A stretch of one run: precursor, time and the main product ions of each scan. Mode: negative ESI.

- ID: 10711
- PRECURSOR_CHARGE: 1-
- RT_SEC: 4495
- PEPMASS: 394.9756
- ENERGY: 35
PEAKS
330.990[999]

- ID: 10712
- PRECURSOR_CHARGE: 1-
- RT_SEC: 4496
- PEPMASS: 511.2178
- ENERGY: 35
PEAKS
174.904[213]
189.958[136]
222.912[147]
371.294[133]
389.219[191]
432.397[299]
436.891[304]
452.303[191]
468.326[166]
474.192[158]
476.309[286]
483.471[999]
487.536[325]
497.293[122]

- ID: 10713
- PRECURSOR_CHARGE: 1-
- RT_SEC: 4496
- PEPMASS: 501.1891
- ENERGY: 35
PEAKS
174.925[999]
175.990[147]
177.127[37]
235.057[32]
289.119[169]
290.320[72]
299.328[47]
329.191[79]
373.277[31]
433.380[33]

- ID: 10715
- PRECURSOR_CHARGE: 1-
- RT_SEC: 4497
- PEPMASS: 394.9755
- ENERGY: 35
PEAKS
331.022[999]

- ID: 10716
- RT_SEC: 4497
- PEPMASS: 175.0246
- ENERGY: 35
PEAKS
70.992[75]
84.958[46]
112.947[76]
114.906[999]
130.862[35]

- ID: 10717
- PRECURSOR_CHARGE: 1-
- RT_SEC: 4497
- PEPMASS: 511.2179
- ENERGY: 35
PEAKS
216.054[112]
264.993[387]
338.232[321]
412.193[82]
428.269[381]
438.685[77]
440.433[163]
450.318[175]
452.464[364]
466.378[670]
469.395[999]
480.428[122]
482.286[167]
493.069[324]

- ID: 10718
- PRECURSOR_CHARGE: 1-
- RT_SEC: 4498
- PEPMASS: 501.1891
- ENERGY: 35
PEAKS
174.929[999]
176.025[68]
177.018[35]
289.295[184]
290.199[46]
299.259[45]
317.235[32]
329.269[136]
373.207[35]
434.154[32]

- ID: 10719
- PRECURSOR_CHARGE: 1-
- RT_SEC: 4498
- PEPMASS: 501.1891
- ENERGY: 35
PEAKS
174.937[999]
176.021[93]
289.180[226]
290.155[53]
329.264[76]
330.336[52]
367.249[30]
433.010[34]

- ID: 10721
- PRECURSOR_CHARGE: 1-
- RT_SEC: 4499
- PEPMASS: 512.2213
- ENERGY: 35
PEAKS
162.867[168]
204.995[145]
287.079[167]
381.100[167]
402.355[107]
428.135[467]
432.308[430]
449.237[140]
452.384[516]
454.219[115]
458.415[98]
466.244[124]
476.004[199]
494.384[999]

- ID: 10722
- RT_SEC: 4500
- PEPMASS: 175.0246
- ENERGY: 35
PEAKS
70.883[58]
84.943[47]
100.989[31]
112.976[87]
114.897[999]
126.911[30]
130.860[38]

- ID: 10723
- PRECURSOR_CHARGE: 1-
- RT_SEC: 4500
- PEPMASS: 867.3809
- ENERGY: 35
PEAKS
354.894[339]
495.356[999]
591.367[700]
594.602[364]
690.306[575]
701.352[509]
705.671[428]
725.492[577]
747.128[788]
748.592[879]
769.226[384]
845.142[679]
848.160[603]
849.858[339]

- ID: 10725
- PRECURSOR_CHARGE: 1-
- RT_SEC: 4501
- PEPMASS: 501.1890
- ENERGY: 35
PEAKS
175.000[999]
176.014[152]
177.063[46]
289.220[187]
290.217[62]
299.213[61]
329.234[127]
330.359[53]
433.174[42]

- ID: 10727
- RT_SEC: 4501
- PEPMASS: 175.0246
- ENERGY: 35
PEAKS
70.970[77]
84.960[50]
112.978[66]
114.981[999]

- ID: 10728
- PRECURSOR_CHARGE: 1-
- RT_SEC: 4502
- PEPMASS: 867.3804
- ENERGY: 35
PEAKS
357.412[517]
486.115[472]
495.146[268]
642.448[266]
686.247[509]
733.437[327]
754.036[877]
814.997[612]
816.701[339]
821.184[550]
823.260[276]
834.959[273]
836.372[999]
849.715[578]

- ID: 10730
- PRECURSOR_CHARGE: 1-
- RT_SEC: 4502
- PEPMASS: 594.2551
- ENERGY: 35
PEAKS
175.044[504]
373.018[221]
433.303[291]
439.484[145]
460.532[211]
503.463[197]
530.221[212]
532.566[137]
548.396[285]
550.262[328]
555.879[218]
558.277[296]
562.065[999]
562.666[203]

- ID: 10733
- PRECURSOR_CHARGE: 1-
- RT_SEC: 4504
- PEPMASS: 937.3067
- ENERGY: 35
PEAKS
461.266[44]
470.376[31]
609.398[36]
625.295[565]
635.275[37]
653.260[81]
679.258[145]
727.241[46]
773.296[298]
799.341[408]
813.300[30]
817.197[999]

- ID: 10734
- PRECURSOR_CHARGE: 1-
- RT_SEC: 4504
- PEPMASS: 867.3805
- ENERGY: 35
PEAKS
299.174[564]
308.302[491]
313.290[514]
561.299[573]
591.243[398]
606.388[352]
671.594[378]
691.471[514]
727.519[420]
752.697[403]
806.434[351]
823.686[639]
848.070[362]
849.117[999]

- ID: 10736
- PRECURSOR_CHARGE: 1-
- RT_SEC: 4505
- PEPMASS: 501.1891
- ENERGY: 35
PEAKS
174.945[999]
176.089[94]
289.210[230]
290.241[78]
299.291[32]
317.299[31]
329.226[109]
330.263[33]
367.188[54]
373.137[48]
433.164[36]
469.287[42]

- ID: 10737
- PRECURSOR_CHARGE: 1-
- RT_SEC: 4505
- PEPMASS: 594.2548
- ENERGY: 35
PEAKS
175.001[999]
282.274[150]
300.210[150]
329.146[374]
433.172[131]
463.806[889]
465.060[127]
495.303[134]
536.255[154]
549.879[290]
550.607[208]
562.098[531]
574.379[193]
576.303[190]

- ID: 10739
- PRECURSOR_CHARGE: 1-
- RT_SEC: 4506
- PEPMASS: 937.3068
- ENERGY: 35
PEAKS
609.261[41]
611.520[37]
625.294[651]
635.384[42]
639.354[32]
653.255[102]
679.287[119]
727.327[103]
745.280[56]
773.347[349]
799.224[309]
813.518[96]
817.228[999]
905.315[40]

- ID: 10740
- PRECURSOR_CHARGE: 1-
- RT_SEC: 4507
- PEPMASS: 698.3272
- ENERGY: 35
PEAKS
254.082[130]
272.135[97]
290.124[53]
308.133[999]
679.731[31]

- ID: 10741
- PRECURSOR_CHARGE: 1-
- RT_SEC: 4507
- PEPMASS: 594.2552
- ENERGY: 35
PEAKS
175.020[999]
285.207[122]
298.923[113]
300.360[87]
315.254[129]
394.797[92]
433.019[127]
493.995[88]
531.777[207]
549.575[389]
561.950[359]
564.350[81]
575.361[140]
576.426[107]

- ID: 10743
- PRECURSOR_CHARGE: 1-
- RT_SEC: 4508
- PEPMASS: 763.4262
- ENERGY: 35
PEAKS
569.504[999]
613.443[799]

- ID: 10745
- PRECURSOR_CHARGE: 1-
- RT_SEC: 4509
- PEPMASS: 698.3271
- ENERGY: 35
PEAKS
254.158[81]
272.102[48]
290.081[32]
308.061[999]

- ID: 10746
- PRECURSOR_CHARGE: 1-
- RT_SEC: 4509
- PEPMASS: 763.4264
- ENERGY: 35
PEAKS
569.495[999]
613.428[736]

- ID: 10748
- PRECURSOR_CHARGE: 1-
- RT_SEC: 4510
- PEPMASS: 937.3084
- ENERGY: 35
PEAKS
461.323[60]
505.195[67]
625.320[620]
635.395[57]
653.063[98]
679.358[389]
727.242[93]
745.142[46]
773.316[443]
799.286[259]
813.337[318]
817.268[999]
893.379[48]
905.159[89]

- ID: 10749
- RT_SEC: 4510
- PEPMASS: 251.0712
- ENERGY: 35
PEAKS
116.973[118]
149.013[51]
162.943[85]
174.913[81]
176.954[61]
178.944[108]
181.151[66]
191.131[98]
207.028[999]
208.037[539]
209.147[254]
219.165[99]
222.174[209]
223.152[871]

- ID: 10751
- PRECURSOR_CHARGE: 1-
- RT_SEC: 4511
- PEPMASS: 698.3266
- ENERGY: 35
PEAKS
254.119[82]
272.209[75]
290.088[50]
308.081[999]

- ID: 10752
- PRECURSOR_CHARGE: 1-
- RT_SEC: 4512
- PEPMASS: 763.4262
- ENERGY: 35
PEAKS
569.501[999]
613.464[734]

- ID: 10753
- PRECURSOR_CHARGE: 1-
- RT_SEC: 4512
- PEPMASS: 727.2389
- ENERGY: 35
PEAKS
341.298[88]
353.261[125]
371.087[106]
395.235[151]
457.334[91]
489.263[99]
501.303[844]
515.335[60]
519.293[237]
533.370[144]
537.236[148]
551.259[999]
683.387[109]
709.292[169]

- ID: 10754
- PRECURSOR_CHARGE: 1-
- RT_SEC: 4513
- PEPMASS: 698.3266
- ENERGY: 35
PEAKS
236.290[36]
254.117[123]
255.149[62]
272.196[77]
279.340[55]
290.109[61]
308.094[999]
309.161[347]
501.300[44]
503.350[39]
681.265[78]

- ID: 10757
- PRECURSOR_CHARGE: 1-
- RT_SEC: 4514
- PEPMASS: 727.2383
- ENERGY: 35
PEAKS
341.203[97]
353.247[130]
371.235[75]
395.161[173]
409.096[96]
457.392[119]
501.251[890]
515.187[197]
519.218[195]
533.345[127]
537.240[93]
551.268[999]
683.332[128]
709.350[183]

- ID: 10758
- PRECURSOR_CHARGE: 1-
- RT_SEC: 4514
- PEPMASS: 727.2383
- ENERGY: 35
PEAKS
353.242[140]
371.250[179]
395.149[139]
489.258[102]
501.206[999]
502.329[249]
515.335[116]
519.247[262]
533.289[147]
537.271[118]
551.276[894]
552.361[288]
683.327[125]
709.304[168]

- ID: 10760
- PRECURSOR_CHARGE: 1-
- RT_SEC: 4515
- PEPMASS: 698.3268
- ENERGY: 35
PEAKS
254.052[106]
272.049[98]
273.145[40]
290.021[57]
291.214[31]
308.101[999]
309.217[336]
503.727[40]
652.534[34]
671.977[43]
681.071[141]

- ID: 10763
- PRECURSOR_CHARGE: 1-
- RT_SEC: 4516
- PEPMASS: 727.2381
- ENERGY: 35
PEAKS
341.297[86]
353.313[117]
371.222[91]
395.234[161]
409.137[95]
489.360[93]
501.304[901]
515.211[131]
519.277[217]
533.326[148]
537.369[111]
551.317[999]
683.320[87]
709.295[127]

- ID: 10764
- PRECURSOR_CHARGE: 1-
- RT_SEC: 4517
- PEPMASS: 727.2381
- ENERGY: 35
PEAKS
341.268[80]
353.165[172]
395.275[180]
501.215[999]
502.273[253]
515.270[171]
519.284[262]
533.259[145]
537.386[131]
551.199[948]
552.246[246]
683.309[110]
709.316[133]
710.226[81]

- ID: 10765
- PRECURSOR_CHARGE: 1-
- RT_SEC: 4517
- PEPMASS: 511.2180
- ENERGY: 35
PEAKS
175.150[227]
221.843[263]
291.025[99]
403.201[88]
415.030[252]
417.455[158]
447.343[105]
449.271[250]
453.925[113]
465.184[999]
468.315[184]
475.377[86]
491.105[225]
493.307[530]

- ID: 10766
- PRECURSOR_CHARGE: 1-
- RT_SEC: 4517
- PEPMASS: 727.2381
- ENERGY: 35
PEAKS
372.205[113]
395.220[122]
396.204[215]
501.220[475]
502.264[999]
503.310[269]
519.570[150]
520.359[333]
534.232[114]
538.279[131]
551.176[378]
552.256[958]
553.336[285]
684.301[208]

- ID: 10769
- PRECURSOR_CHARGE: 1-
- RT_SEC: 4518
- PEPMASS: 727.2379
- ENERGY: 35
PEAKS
353.336[110]
371.165[156]
395.311[182]
409.258[109]
501.149[999]
502.263[235]
515.278[104]
519.209[346]
533.228[171]
537.320[100]
551.208[880]
552.202[274]
683.282[135]
709.245[135]

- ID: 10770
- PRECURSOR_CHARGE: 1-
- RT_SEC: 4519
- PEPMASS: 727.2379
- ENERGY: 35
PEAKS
395.323[112]
396.248[142]
501.189[343]
502.229[999]
503.228[134]
516.405[103]
520.246[262]
534.302[131]
538.230[176]
551.201[272]
552.279[975]
553.349[140]
684.326[147]
710.213[152]

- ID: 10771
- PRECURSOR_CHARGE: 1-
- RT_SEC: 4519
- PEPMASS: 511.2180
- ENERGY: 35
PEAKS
145.091[213]
275.089[359]
283.929[581]
303.294[220]
372.319[263]
415.322[384]
424.252[602]
448.686[656]
464.511[255]
465.383[999]
467.187[763]
468.423[165]
476.369[187]
493.214[690]

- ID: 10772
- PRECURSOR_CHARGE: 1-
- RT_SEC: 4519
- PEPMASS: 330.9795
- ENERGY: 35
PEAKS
118.838[65]
180.986[135]
235.102[50]
285.102[123]
287.245[72]
312.167[65]
313.315[999]

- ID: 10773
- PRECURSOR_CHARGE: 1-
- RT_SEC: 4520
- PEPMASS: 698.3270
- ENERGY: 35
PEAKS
254.127[107]
272.104[74]
290.050[40]
308.174[999]
309.089[432]
469.482[75]
473.375[43]
539.516[62]
570.509[41]
585.565[65]
638.904[45]
675.876[57]
681.522[75]
683.513[57]

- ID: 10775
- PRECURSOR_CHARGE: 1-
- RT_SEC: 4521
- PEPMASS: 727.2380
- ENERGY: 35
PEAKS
353.269[103]
396.345[137]
501.283[319]
502.268[999]
503.362[194]
516.274[136]
520.267[278]
534.286[109]
538.336[111]
551.244[289]
552.204[899]
553.337[227]
684.393[199]
710.233[189]

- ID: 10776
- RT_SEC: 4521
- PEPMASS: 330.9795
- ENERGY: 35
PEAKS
180.944[156]
234.979[56]
285.134[240]
286.184[51]
287.153[66]
302.043[31]
303.202[49]
311.081[30]
312.272[45]
313.364[999]
314.312[64]

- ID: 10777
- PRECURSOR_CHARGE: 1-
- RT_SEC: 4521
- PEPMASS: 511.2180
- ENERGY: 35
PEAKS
209.015[162]
303.295[194]
329.206[157]
342.161[182]
417.433[199]
421.708[397]
435.523[338]
448.313[453]
449.497[157]
465.176[389]
467.306[202]
492.898[271]
493.526[999]
496.434[178]

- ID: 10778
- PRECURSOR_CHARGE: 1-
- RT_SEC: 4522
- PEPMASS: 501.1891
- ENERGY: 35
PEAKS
174.951[999]
289.240[246]
299.294[37]
317.348[38]
329.224[103]
373.162[76]
389.398[31]
407.313[54]
455.542[46]
457.383[35]

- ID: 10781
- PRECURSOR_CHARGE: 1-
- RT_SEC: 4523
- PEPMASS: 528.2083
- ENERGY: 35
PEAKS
175.140[413]
189.224[353]
208.973[254]
216.912[410]
260.122[855]
409.423[528]
443.395[635]
466.419[404]
483.572[299]
491.557[555]
496.143[343]
509.358[205]
510.193[999]
511.289[535]

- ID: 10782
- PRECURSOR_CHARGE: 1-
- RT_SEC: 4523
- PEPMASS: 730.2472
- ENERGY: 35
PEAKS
396.295[170]
397.170[171]
501.167[230]
502.244[828]
503.305[999]
504.338[358]
520.280[184]
521.337[290]
539.344[266]
552.305[233]
553.282[884]
554.401[406]
711.155[190]
712.250[171]

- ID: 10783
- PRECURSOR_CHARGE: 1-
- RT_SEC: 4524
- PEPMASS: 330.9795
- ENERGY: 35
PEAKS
180.888[78]
234.904[38]
253.137[47]
259.091[39]
285.069[283]
286.211[32]
287.281[70]
303.225[47]
312.218[57]
313.272[999]

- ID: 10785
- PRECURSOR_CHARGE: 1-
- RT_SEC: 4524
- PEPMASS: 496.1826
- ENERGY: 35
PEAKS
161.208[41]
175.029[999]
235.033[38]
343.333[30]
371.344[43]
390.312[35]
433.158[55]
458.337[108]
478.366[59]
481.234[31]

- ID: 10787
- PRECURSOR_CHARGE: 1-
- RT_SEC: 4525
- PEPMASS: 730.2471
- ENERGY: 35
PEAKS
354.097[233]
396.179[236]
501.273[278]
502.267[746]
503.313[999]
504.215[548]
521.333[310]
535.133[212]
539.283[269]
552.319[602]
553.308[880]
554.341[867]
686.568[227]
712.349[219]

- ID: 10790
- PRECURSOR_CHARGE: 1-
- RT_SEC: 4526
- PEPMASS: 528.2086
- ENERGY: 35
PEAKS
223.235[310]
268.856[366]
326.126[234]
331.304[316]
381.266[401]
388.401[214]
409.198[260]
413.247[443]
455.738[252]
485.227[196]
492.074[431]
510.538[999]
511.425[207]
514.075[204]

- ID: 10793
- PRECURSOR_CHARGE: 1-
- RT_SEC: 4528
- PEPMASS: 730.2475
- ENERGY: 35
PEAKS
308.148[170]
501.370[233]
502.282[501]
503.323[999]
504.366[654]
506.223[161]
521.410[347]
522.188[211]
535.214[189]
552.262[211]
553.310[780]
554.228[698]
686.390[232]
711.926[316]

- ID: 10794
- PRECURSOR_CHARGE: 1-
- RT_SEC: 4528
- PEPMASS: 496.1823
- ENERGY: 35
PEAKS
165.129[30]
175.053[999]
327.184[68]
329.408[83]
372.748[32]
433.180[50]
437.343[43]
442.393[37]
451.423[64]
452.318[39]
460.317[37]
478.238[75]

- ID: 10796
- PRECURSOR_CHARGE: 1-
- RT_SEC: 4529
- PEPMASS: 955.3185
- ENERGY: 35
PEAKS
463.102[132]
491.216[121]
679.296[34]
683.236[142]
773.267[59]
803.369[999]
835.236[249]

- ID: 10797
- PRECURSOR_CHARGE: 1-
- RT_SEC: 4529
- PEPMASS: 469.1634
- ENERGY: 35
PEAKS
174.927[999]
329.151[44]
389.408[46]
451.112[84]

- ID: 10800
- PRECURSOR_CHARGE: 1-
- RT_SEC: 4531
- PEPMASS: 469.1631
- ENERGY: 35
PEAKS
174.936[999]
373.066[38]
450.286[71]
451.434[90]

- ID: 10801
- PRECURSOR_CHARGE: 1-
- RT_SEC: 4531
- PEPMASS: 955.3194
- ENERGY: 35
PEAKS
463.245[108]
491.310[130]
545.266[38]
683.278[156]
773.230[51]
803.257[999]
835.181[244]

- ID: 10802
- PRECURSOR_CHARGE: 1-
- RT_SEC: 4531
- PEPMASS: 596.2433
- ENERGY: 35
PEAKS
368.236[77]
420.293[32]
520.350[767]
534.377[368]
552.246[999]
578.368[132]

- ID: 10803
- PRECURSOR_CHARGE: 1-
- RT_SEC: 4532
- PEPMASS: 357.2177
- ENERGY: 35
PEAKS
231.212[110]
232.201[212]
274.291[228]
276.263[194]
286.204[190]
288.297[68]
298.296[257]
314.230[999]
330.224[173]
339.223[264]
340.243[45]

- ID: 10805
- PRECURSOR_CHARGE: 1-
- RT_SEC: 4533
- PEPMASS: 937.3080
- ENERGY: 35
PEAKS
367.161[103]
461.168[130]
625.292[999]
626.327[369]
635.266[185]
653.101[118]
679.307[390]
680.251[161]
773.331[729]
774.285[335]
799.272[250]
800.293[155]
817.218[964]
818.295[462]

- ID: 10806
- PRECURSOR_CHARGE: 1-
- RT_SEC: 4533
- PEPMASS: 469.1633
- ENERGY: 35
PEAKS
175.069[999]
329.370[44]
373.200[33]
454.218[31]

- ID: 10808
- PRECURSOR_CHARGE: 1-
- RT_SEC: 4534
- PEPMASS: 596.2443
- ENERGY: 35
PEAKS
368.114[98]
400.292[51]
502.462[35]
520.251[887]
534.351[407]
552.392[999]
578.225[80]

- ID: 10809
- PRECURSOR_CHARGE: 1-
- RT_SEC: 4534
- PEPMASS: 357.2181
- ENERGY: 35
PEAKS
192.180[31]
231.286[112]
232.211[167]
272.248[32]
274.267[195]
276.311[162]
286.257[155]
288.317[67]
298.289[234]
312.332[35]
314.236[999]
330.246[155]
339.232[253]
340.278[35]

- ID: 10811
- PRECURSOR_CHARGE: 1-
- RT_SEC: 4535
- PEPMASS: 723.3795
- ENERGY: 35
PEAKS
397.297[117]
677.251[999]

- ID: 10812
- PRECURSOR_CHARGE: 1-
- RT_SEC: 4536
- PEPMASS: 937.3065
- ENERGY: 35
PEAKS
367.240[98]
461.427[104]
505.171[94]
625.261[999]
626.293[323]
635.305[134]
679.297[434]
680.362[150]
773.254[695]
774.387[317]
799.264[244]
800.397[86]
817.244[984]
818.278[352]

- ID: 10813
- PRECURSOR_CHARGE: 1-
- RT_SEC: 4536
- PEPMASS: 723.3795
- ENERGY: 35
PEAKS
293.992[41]
397.179[205]
475.432[42]
520.691[51]
582.232[121]
662.759[33]
677.215[999]
678.283[753]
679.767[67]
705.355[35]
707.297[46]

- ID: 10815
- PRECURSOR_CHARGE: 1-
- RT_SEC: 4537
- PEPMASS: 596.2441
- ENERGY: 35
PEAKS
368.170[40]
520.291[999]
533.665[43]
534.381[307]
552.296[954]
578.472[130]

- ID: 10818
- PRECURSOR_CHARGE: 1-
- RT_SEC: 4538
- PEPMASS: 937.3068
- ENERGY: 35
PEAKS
341.129[93]
367.177[93]
625.252[999]
626.345[621]
635.343[125]
679.280[400]
680.323[269]
772.476[96]
773.326[544]
774.317[518]
799.199[178]
800.321[141]
817.236[810]
818.241[640]

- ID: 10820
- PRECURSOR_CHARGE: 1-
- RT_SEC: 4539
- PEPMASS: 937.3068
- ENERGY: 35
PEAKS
625.289[477]
626.290[963]
627.378[276]
636.301[166]
679.242[170]
680.272[362]
681.355[106]
773.285[178]
774.340[753]
775.328[213]
800.323[242]
817.381[247]
818.283[999]
819.250[337]

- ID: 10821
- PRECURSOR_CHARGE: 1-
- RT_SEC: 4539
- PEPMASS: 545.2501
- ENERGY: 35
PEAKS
272.305[541]
298.374[54]
310.292[43]
336.370[74]
357.310[999]
383.366[413]
401.383[958]
411.444[70]
413.181[34]
427.224[286]
439.329[143]
441.316[85]
445.188[103]
501.292[84]

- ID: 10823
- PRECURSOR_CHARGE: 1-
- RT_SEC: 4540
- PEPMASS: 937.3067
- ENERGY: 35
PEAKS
367.264[80]
461.222[120]
475.339[73]
505.174[79]
515.311[57]
609.206[83]
625.307[999]
635.235[136]
653.198[80]
679.289[368]
771.276[69]
773.276[679]
799.241[236]
817.296[858]

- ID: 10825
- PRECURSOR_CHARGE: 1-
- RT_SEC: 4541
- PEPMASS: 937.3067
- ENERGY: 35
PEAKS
625.304[403]
626.265[888]
627.387[229]
636.242[128]
679.380[212]
680.304[352]
681.349[97]
773.436[260]
774.295[676]
775.309[234]
800.291[214]
817.405[204]
818.255[999]
819.334[331]

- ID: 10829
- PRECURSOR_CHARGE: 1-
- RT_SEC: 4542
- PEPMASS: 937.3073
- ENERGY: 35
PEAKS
367.117[80]
461.270[128]
505.283[85]
515.316[66]
609.244[109]
624.662[110]
625.284[999]
635.255[186]
639.321[71]
653.222[107]
679.211[505]
773.336[768]
799.257[214]
817.306[974]

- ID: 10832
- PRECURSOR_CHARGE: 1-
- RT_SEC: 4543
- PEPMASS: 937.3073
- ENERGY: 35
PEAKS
462.221[191]
625.296[593]
626.293[999]
627.268[711]
679.230[215]
680.239[431]
681.306[300]
773.387[252]
774.320[751]
775.352[731]
800.336[224]
817.461[280]
818.294[934]
819.266[903]

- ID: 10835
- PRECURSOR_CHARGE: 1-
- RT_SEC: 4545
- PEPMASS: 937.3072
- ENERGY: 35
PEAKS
341.166[84]
367.246[80]
461.237[110]
505.180[91]
515.175[69]
609.270[112]
625.216[999]
635.280[147]
653.167[89]
679.249[401]
771.305[75]
773.327[725]
799.238[229]
817.346[899]

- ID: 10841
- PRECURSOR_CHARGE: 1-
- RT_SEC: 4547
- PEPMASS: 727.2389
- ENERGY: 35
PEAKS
353.194[134]
371.160[71]
395.296[118]
409.257[68]
457.338[102]
501.186[723]
519.325[161]
533.252[98]
537.170[66]
551.263[780]
678.302[64]
679.156[105]
680.269[999]
709.277[106]

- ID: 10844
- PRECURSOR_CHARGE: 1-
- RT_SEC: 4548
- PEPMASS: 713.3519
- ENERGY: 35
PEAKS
235.167[39]
287.134[43]
305.168[45]
397.189[999]
415.205[342]
677.200[435]

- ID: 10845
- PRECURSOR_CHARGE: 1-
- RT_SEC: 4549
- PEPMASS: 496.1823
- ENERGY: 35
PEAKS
174.021[45]
175.027[999]
175.874[103]
184.775[68]
251.291[44]
280.145[52]
285.145[44]
329.317[36]
371.347[82]
412.230[35]
416.080[49]
426.230[56]
434.011[75]
452.919[147]

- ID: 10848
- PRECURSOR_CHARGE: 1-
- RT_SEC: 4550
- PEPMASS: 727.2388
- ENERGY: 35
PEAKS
353.224[101]
371.201[74]
395.303[131]
501.206[678]
515.297[89]
519.245[203]
533.381[176]
537.314[106]
551.335[745]
678.204[93]
679.662[341]
680.324[999]
683.393[158]
709.142[153]

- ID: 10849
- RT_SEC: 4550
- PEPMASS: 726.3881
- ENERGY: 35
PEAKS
398.178[50]
677.264[43]
679.201[999]
680.279[249]
697.443[62]

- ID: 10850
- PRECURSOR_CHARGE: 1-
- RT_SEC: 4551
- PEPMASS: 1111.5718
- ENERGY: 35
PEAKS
612.061[454]
729.561[380]
773.347[999]
780.756[498]
798.237[126]
864.493[177]
933.916[100]
965.075[232]
969.471[921]
975.667[367]
991.117[702]

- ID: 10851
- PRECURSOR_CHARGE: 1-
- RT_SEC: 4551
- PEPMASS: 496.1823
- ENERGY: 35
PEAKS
174.071[34]
174.884[999]
175.975[282]
289.252[48]
330.307[30]
353.370[35]
389.368[66]
397.173[54]
468.926[49]

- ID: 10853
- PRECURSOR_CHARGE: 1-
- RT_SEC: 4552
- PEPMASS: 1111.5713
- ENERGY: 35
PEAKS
802.699[179]
955.510[999]
1080.052[624]
1093.088[875]
1096.416[907]

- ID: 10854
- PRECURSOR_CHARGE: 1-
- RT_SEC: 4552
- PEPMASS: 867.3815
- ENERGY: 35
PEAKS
298.007[495]
375.407[804]
397.393[667]
433.183[659]
451.312[957]
490.128[721]
563.207[531]
609.002[745]
631.440[485]
661.597[999]
674.638[850]
729.420[483]
759.295[531]
849.720[714]

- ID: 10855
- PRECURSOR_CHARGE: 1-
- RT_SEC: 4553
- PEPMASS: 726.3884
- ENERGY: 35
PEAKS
313.136[36]
399.231[30]
677.317[46]
679.200[999]
680.249[191]
697.271[44]
698.235[43]

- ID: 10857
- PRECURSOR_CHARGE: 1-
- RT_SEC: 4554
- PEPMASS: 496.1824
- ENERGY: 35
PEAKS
166.899[31]
175.022[999]
175.888[290]
189.117[52]
271.172[47]
297.155[45]
333.117[32]
373.821[51]
421.314[33]
461.122[58]
469.389[68]
479.091[69]

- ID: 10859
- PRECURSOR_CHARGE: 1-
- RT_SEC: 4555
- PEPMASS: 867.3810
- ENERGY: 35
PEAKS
329.070[177]
371.132[309]
430.923[198]
433.079[999]
439.390[458]
515.958[265]
560.179[361]
609.199[412]
673.290[340]
720.416[226]
787.167[346]
788.999[471]
848.756[544]
850.541[256]

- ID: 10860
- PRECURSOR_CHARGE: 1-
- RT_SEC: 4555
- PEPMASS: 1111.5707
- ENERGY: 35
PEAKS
618.414[234]
686.081[103]
762.808[99]
778.637[103]
849.528[86]
853.203[371]
970.109[153]
1011.850[50]
1089.198[999]

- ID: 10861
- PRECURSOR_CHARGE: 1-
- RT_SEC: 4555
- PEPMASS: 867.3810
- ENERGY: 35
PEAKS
316.247[274]
424.402[347]
503.470[215]
505.360[242]
516.778[212]
559.809[478]
597.445[194]
733.293[220]
734.315[260]
791.722[304]
821.469[409]
824.438[999]
849.411[378]
850.372[424]

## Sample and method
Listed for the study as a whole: Petroselinum crispum, blank sample
Mass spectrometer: LTQ-FT (Thermo Fisher Scientific)
Sample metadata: tissue: root; organism: Petroselinum crispum; cultivar: Paramount; treatment: cultivation shelf grown, 34S labeled
Study: LC-MS analysis of parsley
